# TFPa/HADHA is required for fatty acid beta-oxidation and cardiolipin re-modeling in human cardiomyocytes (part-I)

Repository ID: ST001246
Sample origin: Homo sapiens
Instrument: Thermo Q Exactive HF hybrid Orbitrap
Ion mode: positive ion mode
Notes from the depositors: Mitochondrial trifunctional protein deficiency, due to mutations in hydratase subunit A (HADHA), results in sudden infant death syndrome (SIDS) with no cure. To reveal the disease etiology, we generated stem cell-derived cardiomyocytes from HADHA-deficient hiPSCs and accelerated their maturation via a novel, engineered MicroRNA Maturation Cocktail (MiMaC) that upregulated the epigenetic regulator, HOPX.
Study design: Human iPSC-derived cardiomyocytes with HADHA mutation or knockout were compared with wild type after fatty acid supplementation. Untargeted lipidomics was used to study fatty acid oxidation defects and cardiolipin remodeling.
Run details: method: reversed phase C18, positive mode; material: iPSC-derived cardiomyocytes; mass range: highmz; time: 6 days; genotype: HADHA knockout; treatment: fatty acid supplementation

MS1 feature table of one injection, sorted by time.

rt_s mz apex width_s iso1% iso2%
394 1647.2680 1.2e5 5 - -
394 1981.0623 1.1e5 4 - -
394 1554.1751 1.0e5 5 95 -
394 1644.2498 1.0e5 3 128 -
394 1597.7229 9.7e4 5 117 -
394 1247.4753 9.3e4 5 - -
394 1275.9446 9.1e4 6 79 -
394 1987.6225 8.9e4 2 119 -
394 1989.1101 8.7e4 4 101 -
394 1548.2588 8.3e4 4 - -
394 1589.7602 8.1e4 2 100 -
394 1989.6326 7.2e4 2 124 -
394 1277.4618 7.0e4 4 - -
394 1671.2997 6.9e4 2 - -
394 1567.7422 6.8e4 4 - -
394 1247.9824 6.1e4 4 - -
394 1986.5839 6.1e4 4 - -
394 1286.9539 6.0e4 4 - -
394 1280.4605 6.0e4 2 - -
394 1711.2612 5.9e4 5 - -
394 1538.1970 5.6e4 6 - -
394 1267.9677 5.3e4 4 163 -
394 1690.2393 5.1e4 4 - -
394 1264.9550 5.0e4 3 - -
394 1284.9938 4.9e4 5 - -
394 1213.9633 4.9e4 6 - -
394 1660.7665 4.7e4 4 160 -
394 1250.9324 4.6e4 5 - -
394 1278.9576 4.2e4 3 - -
394 1272.4907 2.3e5 5 41 -
394 1616.8034 1.6e5 3 110 -
394 1611.8433 1.5e5 3 76 -
394 1633.7565 1.4e5 3 111 -
394 1614.7902 1.2e5 3 302 -
394 1970.0571 7.6e4 4 - -
394 1998.6012 7.5e4 3 - -
394 1998.0959 7.2e4 4 - -
394 1493.2351 7.1e4 3 101 -
394 1662.2933 6.9e4 3 - -
394 1263.4307 6.8e4 3 101 -
394 1301.9709 6.5e4 6 89 -
394 1515.2172 6.2e4 3 94 -
394 1225.9810 5.2e4 3 163 -
394 1236.4668 5.0e4 3 - -
394 1698.2541 4.7e4 2 - -
395 1215.9903 3.9e5 3 137 -
395 1622.8408 3.0e5 3 76 -
395 1665.3255 2.5e5 3 55 -
395 1245.4657 2.3e5 5 119 -
395 1651.8044 1.7e5 4 246 -
395 1626.7740 1.5e5 3 161 -
395 1561.1991 1.5e5 7 118 -
395 1621.7334 1.3e5 5 - -
395 1638.7730 1.3e5 3 255 -
395 1706.3086 1.3e5 5 126 106
395 1678.3265 1.2e5 3 119 -
395 1781.3803 1.1e5 5 89 52
395 1232.4493 1.1e5 4 153 -
395 1597.7099 1.0e5 4 - -
395 1609.8106 9.6e4 3 74 -
395 1632.3148 9.0e4 3 - -
395 1570.7839 8.1e4 3 - -
395 1659.2683 8.0e4 5 108 94
395 1655.7546 7.6e4 4 84 83
395 1263.4883 6.8e4 4 - -
395 1254.9609 5.7e4 3 137 -
395 1680.7808 5.2e4 3 - -
395 1256.9711 4.4e4 3 - -
395 1441.5368 4.1e4 2 - -
395 1253.9336 4.0e4 7 150 -
395 1257.9774 2.5e5 4 131 -
395 1681.2888 2.1e5 3 94 60
395 1592.7755 1.4e5 3 - -
395 1681.7809 9.9e4 5 203 -
395 1694.2948 8.1e4 3 110 -
395 1221.4556 8.1e4 4 154 -
395 1694.7973 8.0e4 3 111 -
395 1644.2697 7.1e4 1 - -
395 1276.9472 7.1e4 3 - -
395 1205.4979 6.7e4 2 - -
395 1299.9605 6.1e4 2 124 -
395 1643.7420 6.1e4 2 - -
395 1668.2754 5.8e4 5 159 -
395 1227.9135 5.5e4 6 110 -
395 1202.9814 5.2e4 3 147 -
395 1580.2588 4.5e4 3 224 -
395 1279.4580 3.9e4 3 - -
396 1680.2988 1.0e5 5 - -
396 1454.1908 1.5e5 3 89 48
396 1244.9661 1.3e5 3 - -
396 1614.2376 1.2e5 2 - -
396 1287.4593 1.1e5 4 110 -
396 1480.2067 8.6e4 3 101 49
396 1203.9828 7.9e4 3 - -
396 1629.2170 7.3e4 1 107 84
396 1261.9293 6.9e4 3 141 -
396 1750.1963 5.6e4 2 - -
396 1428.1745 5.5e4 2 107 -
396 1228.9191 5.5e4 4 - -
396 1273.9477 5.3e4 3 173 -
396 1303.9276 4.6e4 2 97 -
396 1440.0280 4.2e4 1 - -
396 1224.9571 4.1e4 3 - -
396 1677.2385 3.9e4 2 - -
396 1346.9187 3.9e4 2 - -
397 1233.7347 6.4e4 6 71 -
397 1237.7647 4.9e4 27 - -
398 1255.7171 4.8e4 6 71 -
405 1236.0381 7.2e4 2 82 -
408 1312.0687 2.8e5 3 91 44
408 1387.8836 1.1e5 5 82 42
408 1365.8920 9.2e4 6 71 -
409 1477.7847 5.0e4 4 82 97
410 1238.0483 4.2e5 3 87 43
410 1261.1047 3.6e5 2 75 -
410 1211.0857 2.3e5 2 61 25
410 1288.0613 2.6e5 3 92 45
410 1419.8259 1.5e5 5 75 60
410 1287.1204 9.0e4 2 - -
410 1600.1666 4.8e4 3 92 -
410 1556.2041 6.4e4 3 92 57
410 1321.8756 5.1e4 4 65 39
410 1622.1472 4.1e4 3 94 -
410 1616.3328 8.5e4 3 - -
410 1642.3459 5.2e4 3 97 66
410 1578.1867 5.2e4 3 95 51
410 1453.1929 4.5e4 3 91 -
411 1426.2398 1.0e5 3 63 28
411 1617.3346 9.3e4 3 61 -
411 1688.1099 6.8e4 4 - -
411 1447.1074 5.3e4 4 86 -
411 1236.1572 1.1e5 3 - -
411 1427.1740 4.2e4 5 119 78
411 1590.3036 3.9e4 3 132 110
412 1564.2079 3.5e5 3 103 50
412 1586.1900 2.7e5 3 108 55
412 1210.1410 2.3e5 3 77 31
412 1608.1708 2.3e5 3 103 53
412 1400.2269 1.2e5 3 88 42
412 1689.1145 6.6e4 4 93 58
412 1630.1518 1.9e5 4 97 54
412 1428.1748 4.8e4 2 68 23
413 1262.1769 4.9e4 2 67 -
415 1289.1344 1.4e5 4 88 -
416 1314.2084 1.2e5 4 89 38
417 1288.1920 5.7e4 3 44 -
417 1231.7165 4.1e4 10 - -
417 1213.7678 1.6e5 14 69 35
417 1235.7506 1.0e5 11 - -
417 1209.7331 5.2e4 14 - -
419 1257.7320 8.6e4 10 67 -
419 1236.7544 7.2e4 11 - -
422 1216.7465 3.9e4 4 - -
424 1239.7832 4.0e4 14 - -
424 1220.3501 1.3e5 3 115 -
425 1262.1364 5.2e4 3 95 -
426 1208.1758 3.1e5 4 86 39
433 1317.0045 4.2e4 3 94 -
433 1630.4050 4.7e4 2 95 -
433 1302.9950 4.7e4 3 - -
433 1652.3856 1.6e5 2 108 -
433 1303.4973 7.7e4 3 111 -
433 1245.0356 7.6e4 2 160 -
433 1274.0153 6.1e4 3 167 -
433 1332.4752 4.7e4 3 120 -
433 1316.5029 4.0e4 3 - -
434 1304.9995 5.7e4 3 - -
434 1305.5038 4.5e4 3 - -
434 1484.2436 6.2e4 2 98 53
436 1316.1035 5.5e4 3 87 45
438 1212.7548 4.5e4 13 - -
439 1211.7515 6.5e4 14 - -
439 1233.7329 5.3e4 12 - -
442 1217.0737 1.1e5 3 - -
443 1216.0704 1.3e5 3 - -
443 1218.0768 4.7e4 3 - -
445 1242.0858 1.2e5 3 86 37
445 1237.7655 4.6e4 15 - -
446 1268.0989 1.0e5 3 87 42
447 1293.1660 3.6e5 2 93 42
448 1251.1511 4.2e4 4 - -
448 1267.1492 6.0e4 2 94 40
449 1215.7831 6.9e4 13 70 -
449 1252.1587 4.1e4 3 38 14
449 1298.2609 5.2e4 3 - -
450 1296.2488 1.2e5 3 84 -
450 1270.2372 6.2e4 3 77 -
450 1482.3058 6.2e4 3 103 56
451 1295.2339 2.1e5 2 - -
451 1302.2544 4.1e4 4 89 42
451 1266.2053 3.5e5 3 84 38
451 1295.3681 1.5e5 3 104 -
451 1294.3628 1.2e5 4 - -
451 1298.3660 8.9e4 3 46 26
452 1297.3669 1.2e5 4 - -
452 1276.2308 4.5e4 3 84 37
477 1368.3886 7.6e4 4 132 -
488 1323.2724 3.3e5 3 49 15
489 1322.2692 3.4e5 3 - -
500 1442.4071 5.0e4 3 135 -
